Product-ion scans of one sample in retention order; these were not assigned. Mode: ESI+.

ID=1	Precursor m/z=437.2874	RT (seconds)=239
#m/z (Th),Int.
153.056,6
167.071,5
183.095,4
201.094,4
232.095,4
235.165,5
245.152,5
263.121,4
265.147,5
279.160,5
281.832,3
313.121,4
313.164,6
316.192,5
319.147,6
321.173,6
331.146,3
345.223,5
361.185,3
377.194,6
379.209,6
397.129,6
417.232,4
417.262,3
419.273,9
435.201,5
435.262,26
437.286,100

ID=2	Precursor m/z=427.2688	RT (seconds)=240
#m/z (Th),Int.
83.047,9
114.963,5
129.056,5
137.057,6
157.102,6
165.094,6
182.046,5
184.078,6
227.124,5
239.168,7
249.175,6
255.165,6
265.140,6
279.180,5
285.088,7
295.049,6
306.182,5
323.131,5
323.250,6
352.225,7
357.210,6
385.166,7
407.059,6
419.114,6
425.207,5
425.259,10
425.290,11
427.264,100

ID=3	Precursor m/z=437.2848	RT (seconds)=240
#m/z (Th),Int.
127.117,13
128.083,9
140.064,7
153.088,7
157.094,8
195.100,8
207.067,5
215.126,9
223.132,7
235.125,6
236.092,6
265.143,5
267.146,7
279.196,6
305.169,7
319.188,6
333.154,7
336.057,8
351.200,6
363.220,7
377.197,5
378.220,8
417.262,15
419.230,6
421.254,8
435.203,5
435.265,32
437.289,100

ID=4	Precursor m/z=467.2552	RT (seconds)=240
#m/z (Th),Int.
159.081,15
167.067,13
184.075,15
185.129,16
195.103,18
207.094,13
215.002,14
241.139,13
247.155,23
251.122,69
261.044,13
265.155,19
269.130,17
293.136,21
302.208,20
303.096,15
309.159,15
317.143,15
325.220,18
347.197,19
411.219,13
419.216,13
436.226,13
447.242,18
465.153,15
465.216,18
465.273,46
467.261,100

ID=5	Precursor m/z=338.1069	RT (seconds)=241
#m/z (Th),Int.
111.110,26
155.112,21
163.073,28
184.068,26
215.123,16
225.162,21
249.145,19
253.148,13
293.164,29
295.154,11
318.174,15
318.218,13
319.221,25
332.215,14
336.202,21
336.217,28
338.106,100

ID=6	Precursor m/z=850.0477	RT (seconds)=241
#m/z (Th),Int.
91.057,5
147.086,5
177.094,5
192.075,10
201.052,5
202.062,4
227.929,7
235.093,6
245.941,13
252.075,6
329.983,8
359.944,7
404.939,4
410.238,8
415.150,4
423.158,6
434.168,5
472.956,13
543.962,8
563.976,5
634.126,6
675.963,9
750.106,5
791.032,6
808.002,100
809.012,14
809.978,5
850.055,32

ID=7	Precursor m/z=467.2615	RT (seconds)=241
#m/z (Th),Int.
122.036,15
133.086,13
149.054,12
150.097,9
177.123,14
188.025,12
221.152,14
227.124,8
233.118,10
238.143,12
241.040,8
251.123,66
252.130,11
261.105,12
289.131,11
291.172,19
293.136,34
334.240,15
351.184,26
352.115,10
352.175,9
404.238,8
447.233,11
464.237,9
465.149,10
465.240,29
465.297,14
467.263,100

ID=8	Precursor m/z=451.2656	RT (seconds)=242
#m/z (Th),Int.
107.085,5
181.123,6
183.136,5
208.149,5
209.079,8
209.157,5
225.127,5
233.077,8
248.135,5
251.163,7
255.171,6
279.154,6
283.157,5
319.195,5
331.191,9
335.185,17
335.230,7
349.203,6
350.205,6
351.223,5
363.287,4
412.067,6
415.216,6
431.243,9
434.269,9
435.315,5
449.247,24
451.266,100

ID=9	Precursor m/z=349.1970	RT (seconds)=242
#m/z (Th),Int.
147.077,5
159.081,7
163.112,5
173.120,9
175.069,8
206.151,7
217.151,12
234.092,9
239.997,9
248.103,9
261.190,9
273.184,6
275.086,5
275.109,7
279.119,9
286.148,5
293.211,7
310.188,5
311.229,13
315.160,3
327.166,6
331.216,14
333.165,5
333.203,4
340.656,8
347.178,8
349.196,100

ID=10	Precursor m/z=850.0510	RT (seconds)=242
#m/z (Th),Int.
125.060,4
129.069,7
157.101,4
163.078,8
175.992,6
178.094,4
181.049,6
181.085,7
197.119,4
234.084,4
246.920,5
263.094,5
305.033,5
331.115,5
340.095,5
344.117,4
355.112,4
357.947,4
367.115,6
480.255,4
543.965,7
563.966,8
615.203,5
675.981,12
701.380,4
808.001,100
808.997,8
850.044,44

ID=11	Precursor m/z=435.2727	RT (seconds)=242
#m/z (Th),Int.
95.048,8
101.055,5
109.098,8
111.076,9
123.077,4
137.092,11
155.105,7
177.063,4
206.077,7
207.135,8
209.082,11
215.099,5
239.161,4
243.151,6
267.153,6
275.173,5
284.127,7
307.180,4
323.183,4
338.130,4
340.203,5
357.122,7
377.203,5
382.279,5
397.241,4
401.258,11
433.255,20
435.271,100

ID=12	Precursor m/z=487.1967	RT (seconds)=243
#m/z (Th),Int.
110.062,9
138.061,12
177.055,8
179.069,10
181.083,9
182.056,7
185.094,7
201.125,7
205.090,7
206.090,9
223.136,10
234.071,9
239.076,12
243.100,9
245.083,9
251.159,6
261.107,24
263.118,10
277.132,7
280.173,8
295.106,8
325.142,100
326.144,14
327.147,6
358.128,7
428.269,9
451.304,6
485.242,6

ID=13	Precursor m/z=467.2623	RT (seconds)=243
#m/z (Th),Int.
123.038,18
137.062,17
151.072,15
165.095,12
177.090,15
199.076,11
201.088,13
216.105,10
227.111,9
246.143,13
251.122,26
252.119,9
261.123,9
263.153,12
265.136,40
273.139,13
277.142,11
279.172,9
293.132,23
303.073,9
313.054,15
333.207,11
367.202,18
385.231,11
414.228,10
447.234,10
465.249,40
467.256,100

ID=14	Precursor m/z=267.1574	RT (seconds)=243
#m/z (Th),Int.
138.051,13
155.111,3
157.068,8
179.106,11
221.209,8
245.068,6
250.191,12
267.154,100

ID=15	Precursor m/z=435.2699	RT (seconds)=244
#m/z (Th),Int.
95.983,5
177.056,4
185.140,5
195.070,4
213.113,6
215.130,6
237.073,5
245.131,6
249.119,4
251.140,6
261.113,5
278.142,5
299.177,5
309.134,5
319.141,4
321.163,4
335.184,5
373.195,4
376.168,4
377.237,7
383.201,4
400.166,5
401.224,10
417.225,5
417.255,4
433.218,9
433.256,16
435.274,100

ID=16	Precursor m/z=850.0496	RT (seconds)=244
#m/z (Th),Int.
91.053,7
161.061,6
165.056,11
176.995,11
177.128,8
193.087,14
207.064,12
236.963,11
237.934,7
245.157,7
263.065,9
263.095,9
277.150,9
297.108,8
320.919,9
341.080,8
357.130,9
403.148,10
604.090,7
641.203,7
675.956,8
676.974,7
695.975,8
804.254,7
808.000,100
809.007,20
809.981,12
850.040,38

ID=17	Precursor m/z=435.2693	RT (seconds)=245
#m/z (Th),Int.
183.059,7
187.146,9
207.140,5
209.078,4
222.079,5
234.066,8
246.137,5
251.247,6
261.147,6
277.179,5
277.204,6
279.130,6
285.162,5
287.196,7
295.188,8
311.089,7
345.201,5
358.137,5
361.192,6
364.202,5
370.134,5
376.210,5
377.235,7
398.225,5
416.237,5
419.295,7
433.261,27
435.269,100

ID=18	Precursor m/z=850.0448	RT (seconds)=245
#m/z (Th),Int.
151.074,9
159.078,10
167.068,17
183.123,10
207.069,11
211.118,9
236.952,10
248.919,9
249.108,9
253.132,11
271.105,11
287.992,9
294.092,10
310.115,9
320.105,10
320.928,9
339.215,9
385.131,12
449.931,8
513.933,9
543.979,12
623.205,13
641.226,20
807.999,100
809.017,28
809.990,10
848.043,8
850.057,34

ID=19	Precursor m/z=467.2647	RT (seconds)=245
#m/z (Th),Int.
109.061,11
121.105,21
135.077,17
143.079,15
167.072,15
175.071,12
177.083,15
179.071,21
189.092,12
197.080,13
210.118,10
211.145,12
225.102,13
233.072,22
235.117,12
241.161,17
246.120,14
251.127,72
261.096,12
291.159,13
331.207,11
335.179,16
351.183,10
382.130,10
395.211,20
450.215,10
465.242,10
467.259,100

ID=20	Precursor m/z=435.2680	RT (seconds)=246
#m/z (Th),Int.
155.068,8
157.111,7
169.026,5
174.066,8
183.099,5
209.075,8
222.126,7
251.122,5
259.114,7
261.109,7
265.138,9
267.161,7
275.176,10
281.091,6
304.197,6
315.072,5
317.162,5
319.158,4
336.211,8
373.263,7
375.191,8
377.190,6
377.228,9
380.221,6
383.246,5
419.298,6
433.253,19
435.268,100

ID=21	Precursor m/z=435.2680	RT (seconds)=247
#m/z (Th),Int.
80.022,4
155.071,4
167.057,4
167.107,5
201.012,4
209.081,5
209.121,5
223.170,4
227.123,6
233.078,5
235.093,5
243.127,4
245.138,5
246.156,5
251.122,9
260.097,5
261.108,7
279.118,6
280.104,5
289.143,3
320.155,4
335.198,7
369.134,3
401.215,13
417.260,8
433.132,4
433.227,11
435.272,100

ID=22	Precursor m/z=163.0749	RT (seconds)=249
#m/z (Th),Int.
106.038,13
163.076,100

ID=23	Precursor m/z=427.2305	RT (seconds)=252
#m/z (Th),Int.
173.120,12
216.096,10
235.133,6
245.051,10
251.124,6
255.166,5
267.048,4
285.073,6
310.081,5
347.170,5
351.173,6
390.194,6
393.242,6
425.253,14
425.329,6
427.234,100

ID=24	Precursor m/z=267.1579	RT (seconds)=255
#m/z (Th),Int.
93.071,100
99.079,85
165.091,74
184.070,85
197.108,84
249.112,91
249.149,62
249.175,33
265.135,39

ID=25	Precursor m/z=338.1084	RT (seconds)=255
#m/z (Th),Int.
94.128,5
151.076,28
155.106,25
229.155,15
237.130,25
277.212,18
283.207,18
297.156,13
300.201,20
301.182,24
318.205,9
319.199,12
336.205,14
338.104,100

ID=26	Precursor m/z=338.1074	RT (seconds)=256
#m/z (Th),Int.
118.086,16
136.051,29
186.076,18
193.121,21
207.138,35
223.087,25
244.193,21
263.124,12
277.221,13
280.020,11
301.210,35
311.194,26
316.023,16
319.172,12
319.198,21
321.186,20
322.246,21
323.170,7
331.200,13
336.196,13
336.229,25
338.107,100

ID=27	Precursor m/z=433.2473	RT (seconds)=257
#m/z (Th),Int.
85.060,8
97.100,11
135.079,7
165.050,7
171.100,10
191.073,7
208.073,13
227.131,57
228.126,11
233.071,7
233.115,8
235.130,18
245.139,100
246.151,6
249.107,7
266.142,9
274.188,7
320.140,7
323.186,7
373.272,8
375.223,6
397.216,17
415.232,59
416.231,9
417.222,8
417.261,6
431.187,6
433.253,23

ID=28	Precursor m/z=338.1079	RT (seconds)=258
#m/z (Th),Int.
133.107,17
169.090,30
183.107,21
219.108,16
239.138,15
248.093,35
259.209,7
289.040,17
309.031,12
311.194,18
313.153,17
320.190,22
324.110,16
333.171,11
336.223,14
338.108,100

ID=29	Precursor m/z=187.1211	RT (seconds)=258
#m/z (Th),Int.
99.064,23
142.080,12
163.117,12
163.940,17
164.935,3
169.123,22
181.947,18
187.118,100

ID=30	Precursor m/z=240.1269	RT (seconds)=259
#m/z (Th),Int.
97.093,65
107.868,30
109.101,84
115.982,76
117.089,52
137.130,63
139.078,90
163.079,100
164.082,61
205.197,64
223.183,64
240.128,57

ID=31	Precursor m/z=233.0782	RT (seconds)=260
#m/z (Th),Int.
130.410,3
162.972,4
215.042,14
233.080,100

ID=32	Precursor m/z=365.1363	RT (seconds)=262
#m/z (Th),Int.
164.926,5
167.069,31
175.078,4
176.114,5
185.133,5
191.109,7
223.128,4
233.104,5
249.135,4
250.151,5
257.145,7
265.129,5
273.228,4
283.173,5
285.087,6
295.144,5
301.173,4
320.048,4
320.198,4
333.145,5
337.193,10
345.248,6
347.177,9
347.217,5
350.200,5
355.104,3
363.174,18
365.137,100

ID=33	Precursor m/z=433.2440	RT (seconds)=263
#m/z (Th),Int.
157.075,73
159.109,46
163.077,49
165.096,45
190.969,63
193.155,52
194.998,46
221.078,44
223.139,54
233.079,92
235.087,47
245.138,37
253.187,43
259.095,59
263.091,51
274.154,80
277.217,40
297.114,60
318.175,69
334.045,57
350.181,62
375.208,66
397.245,62
415.217,95
415.234,100
417.238,42
431.209,60
431.316,43

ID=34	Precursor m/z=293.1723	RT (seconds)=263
#m/z (Th),Int.
93.067,91
123.040,67
162.098,80
185.132,76
191.140,53
193.125,100
211.134,76
215.147,72
219.112,82
233.227,54
235.090,59
235.137,67
246.148,89
257.151,39
264.153,38
277.117,17
277.216,78

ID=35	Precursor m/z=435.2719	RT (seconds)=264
#m/z (Th),Int.
135.080,6
167.060,7
179.109,8
183.080,6
184.076,9
191.101,7
193.082,7
233.004,5
233.079,4
235.127,5
237.016,6
241.144,8
247.017,5
295.199,4
297.042,9
318.176,8
325.093,5
339.132,10
347.226,6
382.253,6
383.262,7
394.211,6
413.027,4
415.250,5
417.247,5
418.264,5
433.251,28
435.273,100

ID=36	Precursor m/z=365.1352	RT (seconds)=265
#m/z (Th),Int.
83.046,4
95.087,6
127.073,3
144.115,4
149.099,3
167.067,8
183.100,5
195.074,6
195.103,4
197.051,3
251.120,4
265.069,3
267.051,6
284.186,4
301.101,3
303.133,3
307.154,5
317.226,3
319.145,3
340.227,3
345.159,3
347.176,3
347.223,4
349.165,3
363.169,4
363.212,10
363.247,3
365.134,100

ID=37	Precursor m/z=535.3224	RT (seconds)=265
#m/z (Th),Int.
95.083,16
99.047,18
123.964,19
125.065,15
176.071,16
179.145,23
189.130,15
219.113,15
223.093,16
225.106,22
233.072,33
248.138,14
290.132,17
307.227,19
333.196,16
340.082,16
351.173,29
381.083,19
403.252,14
408.996,16
421.181,14
428.139,19
461.259,16
497.318,16
520.375,18
533.262,18
533.305,27
535.318,100

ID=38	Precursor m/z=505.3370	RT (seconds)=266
#m/z (Th),Int.
109.073,8
138.054,8
167.102,9
172.055,7
210.159,5
246.168,5
251.123,7
258.130,6
265.140,6
276.101,7
305.211,5
327.090,7
345.209,6
361.139,7
367.214,7
385.233,6
387.230,6
405.261,7
432.299,8
447.264,7
471.260,6
485.279,6
489.355,6
502.222,6
502.324,7
503.259,9
503.299,7
505.339,100

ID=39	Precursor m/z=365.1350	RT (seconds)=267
#m/z (Th),Int.
123.040,4
166.090,4
167.070,9
175.117,4
179.078,6
181.123,4
187.112,5
189.114,8
196.098,3
217.032,3
241.092,4
243.097,3
248.160,5
277.326,2
288.175,3
290.142,5
301.116,3
317.214,3
319.141,3
323.180,3
327.234,4
329.216,3
333.206,5
347.181,4
347.203,3
349.238,4
363.177,15
365.135,100

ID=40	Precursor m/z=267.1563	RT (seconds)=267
#m/z (Th),Int.
95.085,15
97.098,5
109.105,15
121.100,24
167.044,17
169.121,10
171.111,4
198.072,9
205.034,7
213.159,14
225.073,8
232.136,15
235.080,14
238.112,17
249.149,31
250.142,9
263.073,13
265.173,10
267.156,100

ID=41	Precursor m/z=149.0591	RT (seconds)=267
#m/z (Th),Int.
126.968,25
149.057,100

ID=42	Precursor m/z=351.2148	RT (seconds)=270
#m/z (Th),Int.
109.030,21
138.132,17
167.066,9
167.109,15
177.086,17
183.099,13
183.143,19
195.098,9
203.137,16
205.084,18
235.173,13
251.167,13
271.242,10
329.189,12
333.206,22
335.184,19
349.192,57
349.251,20
351.211,100

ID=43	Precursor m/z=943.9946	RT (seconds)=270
#m/z (Th),Int.
91.056,7
193.064,8
203.111,9
207.063,13
219.093,10
229.084,9
241.090,12
283.097,7
299.189,8
303.030,8
365.095,6
368.229,8
369.132,6
375.190,6
377.094,8
383.206,6
413.237,8
419.170,7
423.217,6
425.194,6
429.072,8
447.224,6
522.288,6
543.195,9
549.378,10
575.247,7
604.331,7
943.996,100

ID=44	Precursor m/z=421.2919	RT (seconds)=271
#m/z (Th),Int.
118.083,6
171.136,7
172.140,5
191.061,7
206.063,6
206.084,7
221.149,6
239.134,7
243.213,7
250.185,5
260.204,7
265.145,6
267.126,8
269.152,9
295.189,7
327.153,7
333.242,6
339.087,6
349.173,6
361.246,5
362.241,6
397.172,5
402.241,7
404.199,5
419.206,11
419.241,16
419.269,19
421.294,100

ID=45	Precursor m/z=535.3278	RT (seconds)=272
#m/z (Th),Int.
167.100,22
171.011,18
177.052,18
179.084,17
201.134,23
235.089,18
238.069,19
257.114,17
267.128,17
291.158,19
293.164,17
297.175,22
317.134,18
321.168,22
329.174,17
333.205,30
337.109,24
339.156,21
361.153,24
373.220,19
393.223,28
419.249,17
433.257,22
461.216,21
485.238,17
497.285,20
533.293,81
535.325,100

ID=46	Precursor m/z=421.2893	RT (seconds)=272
#m/z (Th),Int.
121.094,13
159.113,9
162.972,8
167.107,7
189.049,14
189.127,9
193.161,7
205.086,14
205.120,9
221.108,13
247.084,10
250.165,8
269.137,10
281.099,6
290.146,12
330.069,6
365.115,9
369.124,7
371.217,6
378.081,8
384.264,5
403.275,13
404.226,13
404.274,9
405.259,7
419.171,8
419.269,60
421.289,100

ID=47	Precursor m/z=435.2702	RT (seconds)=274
#m/z (Th),Int.
109.059,3
123.077,2
179.107,3
204.107,3
209.045,4
223.092,3
225.104,2
241.136,3
245.136,3
261.177,2
291.191,2
331.149,3
350.129,2
357.225,3
377.223,4
389.236,2
391.254,4
395.132,1
399.244,2
403.239,4
407.243,2
411.164,2
413.220,3
420.303,3
432.260,4
433.212,3
433.255,10
435.266,100

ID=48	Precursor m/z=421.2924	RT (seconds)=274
#m/z (Th),Int.
123.047,5
137.093,4
145.100,7
156.093,4
167.068,8
173.080,5
201.121,6
207.062,8
264.137,5
267.196,5
313.208,5
336.188,3
348.236,6
349.202,4
359.020,3
367.186,5
378.153,6
379.167,4
381.095,2
401.168,9
401.210,3
403.277,10
403.318,5
404.291,3
419.162,8
419.189,8
419.263,21
421.291,100

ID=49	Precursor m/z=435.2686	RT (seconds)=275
#m/z (Th),Int.
115.072,4
157.098,5
167.067,4
181.047,3
191.111,5
208.068,3
225.078,3
234.088,4
241.198,4
249.106,4
249.133,6
275.165,4
277.179,3
301.185,3
302.180,3
319.190,4
320.191,3
322.115,4
322.176,4
337.142,4
347.148,4
349.200,4
366.865,3
378.087,4
416.228,2
433.212,7
433.256,26
435.271,100

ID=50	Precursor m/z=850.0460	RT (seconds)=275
#m/z (Th),Int.
209.110,8
221.078,7
228.914,5
235.992,11
284.896,6
296.910,5
299.936,6
320.923,7
337.946,8
359.946,5
377.160,6
391.240,5
409.223,5
411.203,6
421.231,6
425.244,6
461.997,6
543.967,7
563.968,5
576.207,7
655.983,10
675.974,13
678.013,8
792.148,8
808.005,100
809.000,18
832.398,6
850.052,46

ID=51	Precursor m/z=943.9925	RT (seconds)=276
#m/z (Th),Int.
167.102,73
169.073,63
184.064,85
194.921,61
207.060,73
227.125,75
231.063,63
249.068,70
263.065,63
293.160,72
303.124,55
314.988,91
317.093,79
365.134,55
393.192,73
422.147,55
433.248,85
464.129,88
467.258,84
491.124,100
541.223,61
596.340,58
611.203,57
620.383,52
751.415,55
809.294,54
897.297,70
922.022,78

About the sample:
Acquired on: maXis
Run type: blank
Title: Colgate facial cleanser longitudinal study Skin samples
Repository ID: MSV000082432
